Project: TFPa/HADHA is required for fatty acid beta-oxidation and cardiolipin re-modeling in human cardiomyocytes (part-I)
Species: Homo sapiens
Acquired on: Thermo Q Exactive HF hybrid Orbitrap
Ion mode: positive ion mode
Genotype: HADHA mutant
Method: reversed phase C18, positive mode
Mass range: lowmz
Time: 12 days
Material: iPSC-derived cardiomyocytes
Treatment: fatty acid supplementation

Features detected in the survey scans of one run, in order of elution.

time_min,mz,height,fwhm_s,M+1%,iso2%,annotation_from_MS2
6.78,612.5561,4.1e7,4,41,9,DG 34:1; C37H70O5 [M+NH4]+
6.78,667.5271,3.3e7,5,47,11,
6.78,815.6998,4.3e6,5,49,11,SM 42:1;O2; C47H95N2O6P [M+H]+
6.78,690.6044,3.5e6,4,52,10,
6.83,810.6819,4.2e6,5,53,17,HexCer 42:2;O2; C48H91NO8 [M+H]+
6.83,832.6637,5.7e6,5,53,14,C48H91NNaO8+
6.84,149.0233,2.4e7,9,-,-,C8H5O3+
6.85,638.5719,1.9e7,5,45,-,DG 36:2; C39H72O5 [M+NH4]+
6.85,643.5272,7.9e6,8,40,11,
6.85,594.5819,6.9e6,4,45,9,
6.86,782.6058,1.9e7,4,51,14,C45H84NO7P [M+H]+
6.86,806.6479,3.7e6,4,53,14,
6.88,578.5871,4.0e6,4,-,-,C38H76NO2+
6.88,801.6855,3.6e6,5,53,-,
6.92,646.6133,5.4e6,5,53,11,Cer 42:3;O2; C42H79NO3 [M+H]+
6.93,668.5952,4.4e6,5,43,9,C42H79NNaO3+
7.00,149.0234,2.5e7,10,9,-,C8H5O3+
7.01,301.1410,1.1e7,17,19,-,
7.01,324.2168,3.4e6,83,21,3,C18H30NO4+
7.09,669.5430,5.3e6,5,44,9,
7.09,664.5875,4.5e6,5,43,10,
7.10,149.0233,2.2e7,2,-,-,C8H5O3+
7.15,149.0233,2.3e7,4,-,-,C8H5O3+
7.18,269.2263,4.1e6,5,22,3,
7.19,149.0233,2.1e7,3,-,-,C8H5O3+
7.19,163.1328,3.4e6,10,-,-,
7.23,815.7001,5.8e7,5,52,14,C47H96N2O6P+
7.23,837.6817,1.5e7,5,53,15,
7.25,690.6032,4.8e6,4,47,17,DG 40:4; C43H76O5 [M+NH4]+
7.26,695.5585,4.1e6,3,45,13,
7.27,669.5428,5.7e6,4,44,10,
7.28,149.0233,2.4e7,5,9,-,C8H5O3+
7.28,664.5874,5.3e6,4,44,11,
7.37,619.5269,3.3e7,5,40,9,
7.37,614.5717,3.4e7,4,42,9,DG 34:0; C37H72O5 [M+NH4]+
7.37,579.5344,2.5e7,3,39,9,C37H71O4+
7.39,149.0233,2.5e7,9,-,-,C8H5O3+
7.43,645.5426,7.7e6,4,45,9,
7.43,640.5873,7.6e6,5,42,-,DG 36:1; C39H74O5 [M+NH4]+
7.48,149.0233,2.3e7,2,-,-,C8H5O3+
7.48,647.4587,5.7e6,5,47,12,
7.48,648.6289,3.0e7,4,48,11,Cer 42:2;O2; C42H81NO3 [M+H]+
7.48,670.6108,1.5e7,5,44,11,
7.48,630.6182,8.2e6,4,45,-,Cer 42:2;O2; C42H81NO3 [M+H-H2O]+
7.50,622.6132,8.6e6,5,40,18,Cer 40:1;O2; C40H79NO3 [M+H]+
7.53,644.5952,4.9e6,5,43,12,
7.54,149.0233,2.7e7,8,8,1,C8H5O3+
7.59,163.1328,3.4e6,11,-,-,
7.64,149.0234,2.4e7,2,-,-,C8H5O3+
7.64,301.1410,1.3e7,26,-,-,
7.73,149.0234,2.9e7,6,-,-,C8H5O3+
7.74,269.2263,7.3e7,5,21,-,
7.76,149.0233,3.3e7,2,8,-,C8H5O3+
7.81,149.0233,2.9e7,4,-,-,C8H5O3+
7.82,163.1328,3.3e6,8,-,-,
7.96,149.0233,2.6e7,9,-,-,C8H5O3+
8.01,642.6029,1.6e8,4,43,10,DG 36:0; C39H76O5 [M+NH4]+
8.01,607.5655,1.0e8,4,44,10,C39H75O4+
8.01,647.5579,5.2e7,5,45,10,
8.01,341.3047,1.3e7,4,24,3,C21H41O3+
8.01,625.5762,7.0e6,4,51,10,C39H77O5+
8.01,670.6366,3.4e6,5,46,13,
8.05,149.0233,2.7e7,5,-,-,C8H5O3+
8.13,650.6445,8.5e6,5,48,11,Cer 42:1;O2; C42H83NO3 [M+H]+
8.13,672.6264,6.6e6,5,47,11,
8.17,149.0233,2.5e7,6,-,-,C8H5O3+
8.29,149.0233,3.4e7,9,9,-,C8H5O3+
8.29,301.1410,1.8e7,43,18,-,
8.29,413.2661,4.5e6,38,27,-,
8.35,163.1328,3.6e6,27,-,-,
8.38,163.1328,3.4e6,6,-,-,
8.38,141.0004,3.3e6,31,-,-,
8.41,149.0233,2.7e7,11,8,-,C8H5O3+
8.41,269.2263,1.5e7,5,20,2,
8.56,163.1328,3.4e6,9,-,-,
8.71,163.1328,3.4e6,19,-,-,
8.72,149.0233,2.7e7,3,9,-,C8H5O3+
8.79,149.0233,2.9e7,5,-,-,C8H5O3+
8.85,882.7334,2.2e7,4,64,23,
8.89,599.5033,3.0e7,4,42,9,
8.96,149.0233,3.1e7,2,-,-,C8H5O3+
9.09,301.1409,7.3e6,12,-,-,
9.17,149.0233,3.2e7,9,8,-,C8H5O3+
9.21,599.5031,6.7e6,5,43,-,
9.21,601.5188,6.4e6,5,44,9,C39H70O5 [M+H-H2O]+
9.26,881.7208,3.2e7,5,32,8,
9.27,149.0233,2.8e7,3,-,-,C8H5O3+
9.30,880.7176,5.0e7,5,-,-,
9.30,863.6910,1.2e7,5,69,-,
9.30,885.6726,5.5e6,4,63,20,
9.30,950.7954,3.7e6,5,77,29,
9.37,149.0233,2.9e7,3,-,-,C8H5O3+
9.38,301.1409,6.3e6,15,20,3,
9.43,149.0233,3.1e7,4,9,-,C8H5O3+
9.43,163.1328,3.3e6,17,-,-,
9.54,601.5188,5.3e6,5,39,11,C39H69O4+
9.61,868.7386,4.2e6,5,57,-,TG 52:6; C55H94O6 [M+NH4]+
9.62,894.7544,6.1e6,10,60,-,
9.70,163.1328,3.4e6,20,-,-,
9.72,920.7703,1.2e7,4,68,-,
